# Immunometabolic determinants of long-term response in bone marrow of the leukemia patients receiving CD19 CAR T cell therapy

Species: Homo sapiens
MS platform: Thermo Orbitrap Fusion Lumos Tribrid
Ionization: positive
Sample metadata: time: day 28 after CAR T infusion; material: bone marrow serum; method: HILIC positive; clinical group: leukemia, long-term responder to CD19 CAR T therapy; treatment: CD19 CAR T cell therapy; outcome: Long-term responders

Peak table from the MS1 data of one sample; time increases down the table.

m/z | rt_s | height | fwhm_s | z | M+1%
218.0814 | 70 | 4.1e5 | 6 | - | -
422.3262 | 70 | 3.7e5 | 3 | - | -
364.1425 | 70 | 3.3e5 | 4 | - | -
126.1106 | 70 | 2.2e5 | 8 | - | -
401.2934 | 70 | 2.0e5 | 5 | - | -
98.0964 | 70 | 1.9e6 | 6 | - | -
245.1397 | 70 | 1.1e6 | 4 | - | -
126.0937 | 70 | 1.1e6 | 3 | - | -
398.3265 | 70 | 7.6e5 | 4 | - | -
209.1384 | 70 | 6.1e5 | 10 | - | -
177.0771 | 70 | 5.9e5 | 6 | - | -
237.1696 | 70 | 3.7e5 | 3 | - | -
228.0197 | 70 | 3.2e5 | 11 | - | -
480.3446 | 71 | 5.6e5 | 4 | 1 | 32
274.2741 | 71 | 5.3e5 | 15 | - | -
235.1079 | 71 | 5.1e5 | 8 | - | -
570.3552 | 71 | 3.2e5 | 2 | - | -
550.3864 | 71 | 3.0e5 | 2 | - | -
431.3040 | 71 | 2.4e5 | 6 | - | -
95.0604 | 71 | 2.4e5 | 14 | - | -
74.0964 | 72 | 1.8e6 | 8 | - | -
546.3548 | 72 | 9.1e5 | 3 | 1 | 40
247.1667 | 72 | 4.5e5 | 10 | - | -
507.3680 | 72 | 4.0e5 | 5 | - | -
548.3687 | 72 | 3.1e5 | 2 | - | -
125.0710 | 72 | 3.0e5 | 15 | - | -
267.1802 | 72 | 1.6e6 | 6 | 1 | 16
520.3378 | 72 | 1.5e6 | 3 | 1 | 23
372.2591 | 72 | 1.5e6 | 7 | 1 | 18
328.2330 | 72 | 1.2e6 | 8 | 1 | 16
544.3394 | 72 | 9.1e5 | 3 | 1 | 31
279.1339 | 72 | 9.0e5 | 4 | - | -
416.2854 | 72 | 8.7e5 | 6 | - | -
568.3394 | 72 | 8.1e5 | 3 | - | -
311.2065 | 72 | 6.9e5 | 6 | - | -
460.3116 | 72 | 5.2e5 | 7 | - | -
305.1610 | 72 | 4.1e5 | 6 | - | -
551.3943 | 72 | 3.9e5 | 6 | - | -
384.7722 | 72 | 3.6e5 | 12 | - | -
368.0873 | 72 | 3.1e5 | 7 | - | -
201.1597 | 72 | 2.8e5 | 4 | - | -
330.2639 | 72 | 2.7e5 | 6 | - | -
355.2323 | 72 | 2.2e5 | 6 | - | -
409.1794 | 73 | 4.7e5 | 11 | - | -
529.3816 | 73 | 3.3e5 | 4 | - | -
86.0600 | 73 | 3.1e5 | 13 | - | -
156.1383 | 73 | 2.9e5 | 11 | - | -
316.2120 | 73 | 1.7e6 | 10 | 1 | 24
256.8507 | 73 | 3.1e5 | 9 | - | -
202.1801 | 73 | 2.9e5 | 12 | - | -
558.4033 | 73 | 2.7e5 | 6 | - | -
97.0396 | 73 | 2.4e5 | 7 | - | -
500.3613 | 73 | 2.3e5 | 6 | - | -
478.3478 | 73 | 2.1e5 | 4 | - | -
536.3894 | 73 | 1.9e5 | 6 | - | -
381.1712 | 73 | 1.9e5 | 6 | - | -
514.3760 | 73 | 1.9e5 | 3 | - | -
217.0725 | 73 | 1.8e5 | 5 | - | -
308.2797 | 74 | 3.9e5 | 24 | - | -
415.2114 | 74 | 3.4e5 | 11 | - | -
580.4157 | 74 | 3.3e5 | 5 | - | -
191.0702 | 74 | 2.4e5 | 9 | - | -
385.2736 | 74 | 2.2e5 | 10 | - | -
102.0913 | 74 | 2.2e5 | 10 | - | -
602.4279 | 74 | 3.3e5 | 8 | 2 | 50
573.4079 | 74 | 3.1e5 | 8 | 2 | 71
522.3752 | 74 | 2.7e5 | 6 | - | -
493.3533 | 74 | 2.4e5 | 4 | 2 | 74
135.0440 | 74 | 2.2e5 | 10 | - | -
101.0726 | 74 | 2.2e5 | 5 | - | -
120.0808 | 74 | 2.2e5 | 8 | - | -
82.0651 | 74 | 1.8e5 | 7 | - | -
544.3876 | 75 | 3.5e5 | 6 | - | -
264.1759 | 75 | 3.3e5 | 8 | - | -
257.1747 | 75 | 3.0e5 | 9 | - | -
114.0662 | 75 | 2.9e5 | 14 | - | -
537.1912 | 75 | 2.6e5 | 4 | - | -
624.9433 | 75 | 2.4e5 | 5 | - | -
485.3563 | 75 | 2.3e5 | 12 | - | -
482.4047 | 75 | 2.3e5 | 11 | - | -
148.0968 | 75 | 2.2e5 | 11 | - | -
242.2115 | 75 | 2.2e5 | 7 | - | -
442.3195 | 75 | 2.1e5 | 5 | - | -
604.4259 | 75 | 1.8e5 | 2 | - | -
400.2905 | 76 | 8.2e5 | 5 | 1 | 19
502.3586 | 76 | 4.0e5 | 6 | - | -
158.1538 | 76 | 1.8e5 | 7 | - | -
199.1692 | 76 | 6.2e5 | 8 | - | -
295.1372 | 76 | 3.1e5 | 21 | - | -
108.0807 | 76 | 2.5e5 | 12 | - | -
267.0838 | 76 | 2.2e5 | 12 | - | -
286.0979 | 76 | 2.1e5 | 7 | - | -
464.3315 | 76 | 2.0e5 | 6 | - | -
126.0935 | 77 | 1.1e6 | 7 | - | -
181.1587 | 77 | 6.2e5 | 9 | - | -
270.1028 | 77 | 3.2e5 | 9 | - | -
624.4420 | 77 | 2.8e5 | 8 | - | -
152.0707 | 77 | 2.7e5 | 12 | - | -
98.0600 | 77 | 2.3e5 | 10 | - | -
353.3241 | 77 | 2.0e5 | 5 | - | -
